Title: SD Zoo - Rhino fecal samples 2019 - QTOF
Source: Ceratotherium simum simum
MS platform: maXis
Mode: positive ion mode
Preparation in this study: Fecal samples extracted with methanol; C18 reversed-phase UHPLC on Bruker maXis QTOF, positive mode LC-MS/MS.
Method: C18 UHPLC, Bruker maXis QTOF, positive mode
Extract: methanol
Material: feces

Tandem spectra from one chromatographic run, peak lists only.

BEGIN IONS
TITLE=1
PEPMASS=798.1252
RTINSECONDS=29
160.0756 100
161.0792 12
177.1017 15
295.1020 2
622.0236 11
623.0192 3
END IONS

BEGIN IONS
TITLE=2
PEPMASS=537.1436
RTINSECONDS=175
149.0583 2
187.0077 7
188.0100 3
205.0172 67
206.0219 2
223.0277 92
224.0306 9
241.0379 100
242.0403 13
243.0431 4
259.0481 16
267.1178 2
371.0804 36
372.0827 9
389.0931 13
390.1018 3
391.1014 3
END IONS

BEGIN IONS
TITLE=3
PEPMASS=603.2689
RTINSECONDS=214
227.0588 20
245.0699 39
246.0732 4
263.0802 64
264.0834 7
281.0892 5
415.1639 100
416.1671 20
417.1725 5
433.1739 6
END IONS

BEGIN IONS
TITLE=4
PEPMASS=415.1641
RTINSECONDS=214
107.0492 3
153.0226 4
171.0337 4
189.0409 7
201.0412 3
209.0489 16
209.0750 5
210.0477 2
211.0942 4
223.0949 2
227.0593 70
228.0614 6
245.0690 100
246.0716 14
263.0798 85
264.0842 10
271.1359 2
281.0894 8
413.2167 3
415.1610 7
END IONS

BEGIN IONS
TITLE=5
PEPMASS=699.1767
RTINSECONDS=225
123.0426 6
315.1179 4
325.0788 6
337.1592 4
343.0831 17
344.0853 5
353.0923 7
354.1072 4
367.2094 32
368.2122 6
369.0651 48
369.1930 4
370.0645 12
376.0923 4
383.2058 8
387.0761 100
388.0800 19
389.0779 6
391.0704 4
399.1331 5
405.0927 6
699.1728 5
END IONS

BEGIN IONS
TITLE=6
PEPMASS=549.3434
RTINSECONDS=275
123.0409 3
123.0803 5
131.0014 2
137.0583 3
193.0825 4
211.0895 4
221.1224 4
249.1077 3
267.1180 3
271.1434 3
295.1435 3
299.1752 39
300.1841 100
301.1825 18
351.2102 3
407.2572 3
424.2628 9
425.2646 13
426.2731 6
547.3250 3
549.3439 23
END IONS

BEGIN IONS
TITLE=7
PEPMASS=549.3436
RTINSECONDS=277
84.0798 11
138.0617 5
179.0662 7
181.0840 7
193.0835 7
195.1001 5
197.0787 11
211.0944 6
299.1756 36
300.1825 100
301.1890 15
337.1158 5
359.1729 5
424.2599 16
425.2609 9
426.2729 9
547.3538 15
549.3463 25
END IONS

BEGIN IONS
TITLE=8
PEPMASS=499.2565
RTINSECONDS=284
123.0443 9
165.0903 4
181.0834 6
195.0989 7
197.0801 4
223.0919 5
231.0908 6
237.1087 4
251.0962 11
251.1261 7
267.1181 8
269.1059 52
270.1129 7
271.1075 4
287.1178 74
288.1215 11
291.1188 4
305.1271 100
306.1323 9
323.1367 9
497.2837 4
499.2529 12
END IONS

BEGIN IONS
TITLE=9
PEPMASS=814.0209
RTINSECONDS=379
120.0814 75
121.0838 13
123.0403 13
142.1229 14
170.1181 12
181.0850 11
219.1498 30
243.1349 23
247.1451 22
303.1690 12
317.1843 100
318.1886 18
342.2021 15
360.2255 15
416.2517 57
417.2554 20
489.2678 24
529.3409 21
530.3409 12
757.5100 89
758.5083 47
759.5119 13
END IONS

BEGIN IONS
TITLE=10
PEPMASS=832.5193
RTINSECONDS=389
120.0805 9
123.0408 6
137.0572 5
138.0657 4
177.0896 4
195.0958 4
209.0768 3
211.0943 3
219.1526 3
237.1098 6
253.1054 3
253.1432 3
311.1496 3
317.1860 8
329.1609 4
341.1620 3
416.2553 5
417.2540 4
752.9541 3
757.5040 6
802.4982 5
832.5210 100
END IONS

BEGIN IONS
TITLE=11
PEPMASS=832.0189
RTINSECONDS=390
120.0816 6
137.0595 13
181.0845 14
193.0840 7
195.1004 10
197.0766 10
199.0354 5
209.0787 7
211.0907 7
219.1533 6
221.1142 5
223.0955 9
235.1288 5
237.0742 5
295.1480 7
317.1816 6
341.1611 5
416.2561 13
441.2029 5
457.2295 7
515.2460 6
832.0219 100
END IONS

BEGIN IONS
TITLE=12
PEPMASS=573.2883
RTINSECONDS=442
123.0418 87
137.0566 62
179.1070 47
181.0809 64
195.1017 64
197.0791 100
223.0907 49
235.1299 31
237.1142 44
267.1195 27
267.1547 30
283.1202 29
295.1512 40
313.1632 32
323.1465 29
324.1507 28
325.1643 36
329.1581 71
349.2249 26
383.2017 26
571.2968 41
571.3732 30
END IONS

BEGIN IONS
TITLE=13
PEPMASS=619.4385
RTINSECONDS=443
125.9919 5
269.9377 4
287.9471 6
289.9407 5
290.9262 5
329.9575 5
331.9529 11
351.9648 8
353.9533 6
373.9636 5
393.9704 23
395.9653 6
413.9767 17
415.9734 15
455.9869 22
457.9850 7
475.9914 22
477.9898 40
540.0060 100
541.0103 8
558.0169 32
619.4385 70
END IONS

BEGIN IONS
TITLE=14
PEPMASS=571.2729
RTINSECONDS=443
89.0608 25
121.0635 31
123.0398 100
137.0592 82
179.0661 44
181.0825 81
195.1022 26
197.0789 25
209.0774 59
211.0932 21
222.1160 23
223.0939 36
225.0778 22
237.1099 40
283.1191 23
293.1361 26
295.1443 34
311.1459 22
325.1578 32
329.1548 20
341.1562 21
569.2766 34
END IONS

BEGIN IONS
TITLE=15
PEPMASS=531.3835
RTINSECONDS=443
99.0441 3
123.0410 6
124.0464 4
137.0574 5
138.0636 2
164.0803 2
179.0688 3
181.0827 5
193.0838 3
195.0969 2
197.0809 3
209.0766 2
211.0898 2
221.1133 2
237.1499 2
255.1187 3
269.1320 2
281.1413 2
341.1533 2
359.2192 2
401.1772 2
531.3856 100
END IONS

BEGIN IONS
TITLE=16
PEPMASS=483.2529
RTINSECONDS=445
123.0420 73
137.0580 31
137.0933 28
163.0737 25
165.0529 24
169.0842 27
179.0648 33
179.1034 29
181.0818 50
193.0875 49
193.1204 35
205.0818 24
209.0784 57
223.0962 35
237.1101 46
279.1212 26
293.1296 24
295.1508 53
367.1665 24
481.2433 38
481.2815 32
481.3640 100
END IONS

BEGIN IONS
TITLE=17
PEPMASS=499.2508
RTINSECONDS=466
123.0423 100
137.0572 56
137.0949 21
169.0865 22
171.1542 20
177.0941 24
179.1032 36
181.0841 58
182.0883 21
195.0980 46
197.0764 78
209.0800 25
223.0929 26
237.1083 63
253.1038 20
295.1562 64
309.1289 22
309.1717 28
311.1448 23
353.2005 21
497.3627 23
499.2513 32
END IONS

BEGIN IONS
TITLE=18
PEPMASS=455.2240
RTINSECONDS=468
121.0608 31
123.0432 100
123.0788 43
137.0614 36
177.0866 29
179.0669 33
179.1062 30
181.0839 54
191.0646 26
193.0804 29
197.0830 37
207.1004 27
209.0764 61
235.1325 33
237.1090 76
249.1068 25
251.0876 45
255.1164 65
261.1327 25
293.1332 24
295.1527 24
325.1592 36
END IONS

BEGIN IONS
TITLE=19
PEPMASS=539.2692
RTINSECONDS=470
109.0631 10
123.0417 21
137.0576 19
151.0725 9
177.0898 8
181.0825 16
195.0981 7
197.0789 7
221.1133 9
235.1270 11
237.1089 11
253.1414 8
263.1221 8
279.1199 8
295.1152 11
295.1448 18
307.1515 9
309.1649 11
325.1611 8
480.2500 11
537.2542 11
539.2670 100
END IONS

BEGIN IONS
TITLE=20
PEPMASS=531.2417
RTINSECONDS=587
123.0411 57
137.0567 23
139.0738 15
179.0663 17
181.0831 29
183.0625 10
193.0815 13
195.0997 14
197.0770 41
209.0786 24
211.0926 17
223.0928 9
237.1079 12
251.1217 12
253.1008 11
253.1424 11
255.1204 37
271.1147 12
279.1164 12
295.1550 14
529.2593 16
529.4589 100
END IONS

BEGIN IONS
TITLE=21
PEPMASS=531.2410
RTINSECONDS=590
121.0614 14
123.0422 71
123.0795 14
137.0565 29
138.0640 13
179.0679 22
179.1060 25
181.0838 37
193.0816 20
195.0998 22
197.0783 44
209.0771 21
211.0925 24
221.1137 14
223.0934 20
235.1301 15
237.1098 19
255.1210 43
267.1215 23
271.1143 13
529.2704 18
529.4587 100
END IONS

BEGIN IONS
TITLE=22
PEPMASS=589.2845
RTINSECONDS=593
121.0635 19
123.0425 100
137.0576 34
179.0673 28
181.0837 34
183.0608 20
193.0821 31
195.1003 24
197.0778 47
209.0769 22
211.0951 29
237.1095 28
251.1233 20
253.1047 20
255.1201 41
271.1152 26
295.1521 22
311.1476 27
329.1552 35
586.4882 21
587.5026 48
587.5460 50
END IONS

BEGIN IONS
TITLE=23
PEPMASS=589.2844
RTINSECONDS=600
123.0407 100
137.0570 45
179.0678 20
181.0840 44
193.0831 33
195.1001 32
197.0768 29
209.0785 24
211.0933 23
237.1081 25
251.1266 20
253.1394 21
255.1188 37
267.1193 19
269.1346 21
283.1176 22
295.1502 18
311.1490 30
329.1565 43
587.3052 18
587.4579 25
587.4944 38
END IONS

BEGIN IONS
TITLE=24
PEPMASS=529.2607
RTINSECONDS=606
121.0625 16
123.0410 100
137.0573 77
165.0525 22
179.0676 39
181.0838 49
193.0811 19
195.0994 41
197.0790 52
209.0782 63
211.0948 30
223.0977 30
235.1322 25
237.1083 51
251.1267 16
255.1200 34
267.1212 33
281.1351 23
283.1119 23
295.1512 25
339.1742 16
527.2769 17
END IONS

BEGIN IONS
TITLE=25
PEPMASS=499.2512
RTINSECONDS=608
123.0415 100
137.0574 42
177.0895 20
179.0687 31
179.1023 29
181.0844 65
183.0613 18
193.0828 23
195.0996 42
197.0790 32
209.0802 25
223.0953 43
235.1305 32
237.1111 72
251.1261 26
255.1178 40
267.1210 18
295.1522 37
309.1642 19
325.1600 23
497.2367 26
497.2669 32
END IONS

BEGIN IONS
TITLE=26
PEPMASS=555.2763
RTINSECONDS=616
123.0417 100
137.0583 47
163.0726 21
179.0663 34
181.0827 79
193.0825 46
195.0986 38
197.0792 41
209.0781 32
221.1124 22
223.0941 37
235.1319 27
237.1091 91
251.1230 31
255.1201 44
295.1511 37
307.1527 24
309.1350 21
309.1692 21
311.1461 23
553.2984 33
555.2812 31
END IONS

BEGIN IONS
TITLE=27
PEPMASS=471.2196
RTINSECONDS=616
123.0413 100
123.0799 23
137.0569 26
179.1057 30
181.0824 48
193.0840 26
195.1002 32
197.0772 33
207.1016 27
209.0779 63
211.0906 27
221.1168 18
223.0936 36
235.1284 22
237.1106 31
255.1186 25
265.1031 22
267.1224 35
281.1349 24
283.1171 20
325.1660 22
469.2383 32
END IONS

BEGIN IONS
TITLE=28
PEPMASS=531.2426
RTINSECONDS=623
123.0417 100
137.0569 66
139.0754 17
165.0515 19
179.0674 18
181.0830 55
183.0616 21
193.0829 43
195.1007 40
197.0783 52
207.0988 25
209.0787 26
211.0924 39
223.0947 20
237.1106 35
251.1253 19
255.1207 75
267.1194 26
295.1497 19
339.1744 17
529.2642 28
529.4579 23
END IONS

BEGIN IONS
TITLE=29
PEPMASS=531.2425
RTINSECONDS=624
121.0619 26
123.0418 100
137.0567 65
138.0634 23
179.0666 26
181.0830 39
193.0844 34
195.0985 42
197.0782 50
209.0784 36
211.0937 42
223.0951 23
237.1100 53
253.1043 20
255.1200 61
271.1158 28
283.1134 21
325.1598 18
329.1590 19
529.2647 23
529.4143 18
529.4513 24
END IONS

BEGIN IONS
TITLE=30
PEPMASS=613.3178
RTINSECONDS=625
123.0415 100
137.0569 53
179.0657 32
181.0834 73
193.0838 25
195.1012 35
197.0779 45
209.0794 33
211.0937 24
221.1139 25
223.0945 27
237.1099 48
253.1414 34
255.1204 32
295.1121 25
295.1532 39
309.1317 27
311.1436 35
313.1623 38
329.1554 25
339.1378 24
611.3002 24
END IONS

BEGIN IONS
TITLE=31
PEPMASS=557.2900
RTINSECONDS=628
123.0414 99
137.0569 50
179.1034 31
181.0831 100
183.0627 37
193.0845 37
195.0990 54
197.0780 41
209.0797 34
223.0931 50
235.1281 30
237.1093 52
239.1263 27
251.1260 57
253.1024 46
255.1204 48
293.1687 28
295.1543 41
311.1454 35
313.1607 27
555.3150 27
557.2913 37
END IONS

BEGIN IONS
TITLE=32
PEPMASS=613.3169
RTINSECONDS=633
123.0423 100
137.0566 44
179.0667 24
181.0833 69
183.0621 23
193.0836 33
195.0999 48
197.0788 50
209.0771 43
211.0934 32
223.0951 23
237.1093 81
251.1216 29
255.1189 25
267.1150 28
295.1518 55
309.1329 31
311.1477 42
313.1649 28
323.1478 24
329.1567 45
613.3193 33
END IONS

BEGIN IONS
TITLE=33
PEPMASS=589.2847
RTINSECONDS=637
123.0415 100
137.0578 51
179.0669 22
181.0838 75
183.0627 24
193.0818 35
195.0989 35
197.0794 53
209.0779 39
211.0951 42
235.1298 24
237.1091 32
251.1284 23
255.1212 46
267.1207 27
271.1147 25
283.1169 25
295.1517 20
311.1449 36
313.1591 21
329.1598 71
587.5009 25
END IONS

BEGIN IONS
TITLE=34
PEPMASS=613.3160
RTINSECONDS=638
123.0416 100
137.0555 59
177.0888 28
181.0833 71
183.0621 25
193.0828 33
195.0988 49
197.0789 38
209.0780 37
235.1305 24
237.1089 73
249.1093 27
251.1251 30
253.1431 35
255.1207 36
295.1498 43
309.1327 32
311.1465 40
313.1645 29
323.1470 32
329.1558 34
611.3010 32
END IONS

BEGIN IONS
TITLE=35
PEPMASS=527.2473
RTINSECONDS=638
123.0420 100
137.0571 47
163.0710 22
181.0846 66
183.0615 23
193.0816 33
195.0987 57
197.0778 50
209.0786 77
211.0932 34
221.1145 23
223.0931 39
235.1315 40
237.1096 26
251.0917 22
251.1252 25
255.1182 29
267.1204 43
279.1199 24
295.1517 43
325.1637 22
525.2985 42
END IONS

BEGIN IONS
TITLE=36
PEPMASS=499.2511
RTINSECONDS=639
123.0417 100
137.0565 47
177.0868 25
179.1051 33
181.0833 84
193.0833 39
195.0989 52
197.0790 39
209.0766 36
211.0913 26
221.1130 29
223.0938 37
237.1096 89
251.1253 32
253.1040 31
255.1181 38
267.1208 30
295.1521 30
309.1692 31
311.1463 29
497.2654 30
499.2526 25
END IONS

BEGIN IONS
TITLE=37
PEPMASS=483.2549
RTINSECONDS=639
121.0635 24
123.0415 100
137.0572 24
163.0735 30
165.0517 25
179.0677 32
181.0836 63
183.0645 25
195.0987 63
209.0788 62
221.1134 27
223.0939 42
235.1294 36
237.1103 74
251.1246 36
255.1232 31
267.1200 24
295.1511 72
351.1812 39
353.1913 32
481.2515 28
483.2550 30
END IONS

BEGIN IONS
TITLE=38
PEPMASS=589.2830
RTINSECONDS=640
123.0412 100
137.0577 53
138.0643 20
165.0520 21
181.0820 75
183.0615 40
193.0832 36
195.0992 39
197.0800 71
209.0770 22
223.0964 24
237.1105 38
251.1237 27
253.1066 24
255.1200 48
267.1203 26
271.1166 22
283.1149 24
311.1470 38
329.1553 60
330.1614 20
587.4632 26
END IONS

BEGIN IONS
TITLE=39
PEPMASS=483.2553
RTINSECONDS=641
121.0626 23
123.0411 100
137.0563 35
177.0888 27
179.0678 24
181.0849 64
183.0620 22
193.0834 36
195.0992 51
197.0788 25
209.0763 51
221.1158 32
223.0936 36
235.1283 26
237.1099 76
251.1247 29
253.1406 23
255.1209 21
277.1421 22
295.1516 34
481.2442 38
483.2550 38
END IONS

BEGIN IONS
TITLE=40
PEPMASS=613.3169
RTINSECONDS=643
123.0407 100
137.0569 37
181.0824 73
193.0857 29
195.0983 58
197.0762 33
209.0772 28
223.0937 32
237.1085 70
251.1226 41
253.1042 26
253.1403 33
255.1209 56
267.1181 35
293.1331 25
295.1500 44
309.1677 31
311.1472 34
323.1459 29
325.1624 29
329.1557 42
613.3185 29
END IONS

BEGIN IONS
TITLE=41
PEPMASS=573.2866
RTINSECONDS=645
121.0620 30
123.0412 86
137.0572 75
179.0673 32
181.0824 100
183.0636 29
195.0985 70
197.0785 68
209.0766 45
211.0942 31
237.1098 67
239.1261 26
251.1261 31
253.1411 29
255.1226 65
267.1199 33
295.1519 48
297.1280 32
311.1490 33
313.1623 44
329.1588 53
571.2837 26
END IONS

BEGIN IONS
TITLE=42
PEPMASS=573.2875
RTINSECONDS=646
123.0418 100
137.0584 36
177.0885 22
181.0827 84
183.0611 38
193.0829 37
195.0972 57
197.0782 66
209.0775 24
223.0948 29
235.1291 26
237.1106 49
239.1228 22
251.1249 25
253.1433 26
255.1196 62
267.1189 23
295.1506 29
311.1464 22
313.1594 32
329.1563 45
573.2874 30
END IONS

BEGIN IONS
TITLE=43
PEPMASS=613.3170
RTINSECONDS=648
123.0415 100
137.0575 57
177.0893 39
181.0843 86
195.0999 66
197.0787 61
209.0768 39
223.0941 39
235.1293 44
237.1092 68
253.1068 32
253.1399 37
255.1196 66
267.1201 45
295.1516 42
309.1308 33
311.1461 45
323.1451 36
325.1586 35
329.1570 56
611.3358 37
613.3135 33
END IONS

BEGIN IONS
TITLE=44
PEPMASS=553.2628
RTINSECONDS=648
123.0416 43
137.0564 18
179.0686 14
181.0846 31
193.0820 14
195.0994 21
197.0797 13
209.0788 13
211.0936 11
223.0968 11
237.1097 23
251.1263 12
255.1201 12
267.1207 10
279.1197 11
293.1368 12
295.1489 14
325.1641 10
365.1943 10
550.6293 100
551.2827 11
551.6329 47
END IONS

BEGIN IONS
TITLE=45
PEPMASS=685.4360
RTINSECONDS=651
123.0411 13
137.0566 7
181.0834 6
193.0835 3
195.0988 4
197.0782 6
209.0781 4
237.1074 4
255.1208 6
295.1506 4
311.1433 3
313.1608 3
323.1469 4
325.1595 3
329.1579 5
341.1578 4
367.1701 3
369.1842 5
381.1858 4
385.1850 4
683.3597 3
685.4355 100
END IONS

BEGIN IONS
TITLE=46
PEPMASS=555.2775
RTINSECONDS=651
123.0415 100
137.0570 39
163.0718 23
165.0537 28
179.0673 31
181.0840 53
193.0824 30
195.0990 49
197.0787 42
209.0762 31
223.0933 32
235.1311 26
237.1082 65
251.1227 32
253.1037 26
253.1411 27
255.1193 37
269.1374 22
295.1512 44
311.1463 29
553.2903 27
555.2738 28
END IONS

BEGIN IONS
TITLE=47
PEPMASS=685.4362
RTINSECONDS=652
123.0410 8
137.0573 6
181.0831 5
193.0835 4
195.0986 3
197.0785 6
209.0776 5
221.1147 3
223.0922 3
237.1095 4
251.1249 3
253.1410 3
255.1197 5
269.1360 2
311.1453 2
313.1628 2
329.1552 5
351.1776 2
369.1903 3
385.1888 2
683.3545 3
685.4354 100
END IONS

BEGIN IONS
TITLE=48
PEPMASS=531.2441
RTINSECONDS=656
121.0612 20
123.0419 100
137.0557 55
165.0522 37
179.0680 26
181.0835 52
193.0835 27
195.0968 32
197.0781 65
207.1002 17
209.0795 48
211.0945 33
223.0933 28
237.1114 33
251.1220 17
255.1213 52
267.1198 28
271.1142 24
295.1493 18
325.1621 22
339.1807 17
529.2642 32
END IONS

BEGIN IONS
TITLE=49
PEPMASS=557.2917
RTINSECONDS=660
123.0412 100
137.0577 45
179.1031 27
181.0840 76
183.0627 21
195.0986 50
197.0791 22
209.0795 25
211.0955 19
221.1151 21
223.0935 28
235.1279 27
237.1077 53
251.1232 29
253.1422 23
255.1195 33
293.1341 18
295.1509 28
311.1464 22
367.2114 21
555.2871 25
557.2903 25
END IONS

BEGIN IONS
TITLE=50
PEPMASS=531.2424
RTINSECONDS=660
123.0407 100
137.0563 55
165.0528 23
179.0679 32
181.0824 89
183.0626 27
193.0839 22
195.0999 32
197.0779 63
209.0785 61
211.0936 35
237.1085 34
251.1233 34
253.1420 21
255.1214 59
267.1216 22
269.1351 20
271.1139 24
325.1611 25
341.1565 24
529.3052 21
529.4224 27
END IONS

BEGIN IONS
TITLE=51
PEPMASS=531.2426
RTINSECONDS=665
121.0626 12
123.0415 100
137.0573 49
151.0728 17
179.0697 18
181.0839 28
193.0851 14
195.0999 25
197.0788 44
209.0797 27
211.0950 13
223.0969 15
237.1093 18
239.0865 13
255.1199 50
267.1204 20
269.1353 16
271.1112 13
327.1404 12
329.1566 13
529.2607 25
529.4230 28
END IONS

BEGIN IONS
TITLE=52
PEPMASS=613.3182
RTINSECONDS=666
123.0419 100
137.0569 70
179.0688 36
181.0827 100
183.0625 32
193.0839 34
195.0987 50
197.0784 51
209.0782 41
221.1135 32
223.0960 38
235.1304 36
237.1078 77
253.1052 33
253.1395 30
255.1192 34
293.1710 29
295.1509 60
311.1453 58
313.1608 34
329.1558 61
611.2964 28
END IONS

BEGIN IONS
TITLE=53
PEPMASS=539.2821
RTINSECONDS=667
123.0415 28
137.0593 9
177.0876 8
179.0685 9
181.0841 21
193.0832 16
195.0974 11
197.0775 9
221.1146 9
223.0938 8
235.1311 9
237.1090 20
251.1228 10
267.1198 8
277.1389 7
281.2947 17
282.2794 100
283.2812 16
293.1354 9
295.1516 15
299.3056 18
537.2648 14
END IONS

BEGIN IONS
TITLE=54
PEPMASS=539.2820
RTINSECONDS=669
123.0412 25
137.0547 6
179.0667 7
181.0839 18
195.0987 9
197.0798 7
209.0774 7
223.0941 9
235.1294 8
237.1093 16
251.1250 8
267.1187 6
277.1409 7
281.2953 14
282.2796 100
283.2823 25
293.1359 6
295.1482 12
299.3059 24
537.2632 11
537.2998 7
539.2811 11
END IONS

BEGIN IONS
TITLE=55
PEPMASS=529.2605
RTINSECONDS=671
121.0637 17
123.0416 100
137.0571 39
165.0507 21
179.0657 23
181.0830 58
183.0620 21
193.0821 21
195.0997 27
197.0791 45
207.0974 22
209.0778 59
211.0931 27
223.0928 29
237.1080 30
255.1205 23
267.1184 43
283.1150 20
295.1507 18
325.1620 17
339.1780 17
527.2733 17
END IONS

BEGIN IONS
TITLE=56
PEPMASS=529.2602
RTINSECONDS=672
121.0631 23
123.0414 100
137.0577 37
165.0505 24
179.0673 24
181.0832 60
193.0838 29
195.1019 30
197.0778 44
209.0773 43
211.0920 25
221.1144 26
223.0949 24
237.1118 23
251.1243 25
253.1420 18
255.1198 52
265.1043 22
267.1206 30
269.1363 18
283.1156 26
311.1461 19
END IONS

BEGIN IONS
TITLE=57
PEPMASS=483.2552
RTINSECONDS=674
121.0623 24
123.0424 97
137.0574 49
177.0864 26
179.0680 38
181.0838 83
193.0808 30
195.1016 39
197.0777 35
209.0773 58
221.1142 33
223.0935 38
235.1301 42
237.1098 100
251.1251 42
255.1189 23
279.1192 24
293.1360 25
295.1491 54
353.1942 28
481.2837 28
483.2592 38
END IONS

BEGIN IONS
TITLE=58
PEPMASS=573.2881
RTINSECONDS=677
123.0412 100
137.0580 40
163.0720 17
177.0885 22
179.0688 24
181.0834 59
183.0622 26
193.0802 20
195.0976 43
197.0776 42
209.0752 18
223.0945 18
237.1093 55
253.1395 17
255.1189 47
269.1348 22
271.1165 16
295.1504 39
313.1638 17
329.1582 30
571.3054 21
573.2905 30
END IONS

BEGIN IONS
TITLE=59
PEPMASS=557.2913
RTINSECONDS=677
123.0412 100
137.0571 38
177.0903 20
179.0676 42
181.0837 97
193.0809 25
195.0990 52
197.0773 48
209.0775 30
221.1148 29
223.0932 34
235.1297 22
237.1093 56
239.1250 20
251.1271 27
255.1204 46
267.1207 22
283.1145 26
295.1523 39
383.2073 22
555.2759 21
557.2895 35
END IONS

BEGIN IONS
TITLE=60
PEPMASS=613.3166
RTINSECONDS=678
123.0415 100
137.0570 67
179.0672 51
181.0836 76
193.0821 35
195.0986 44
197.0777 61
223.0956 44
235.1299 34
237.1084 73
255.1188 49
267.1187 37
293.1347 33
295.1514 77
309.1674 34
311.1463 40
313.1627 44
325.1610 36
329.1601 54
341.1576 44
351.1792 33
611.3387 34
END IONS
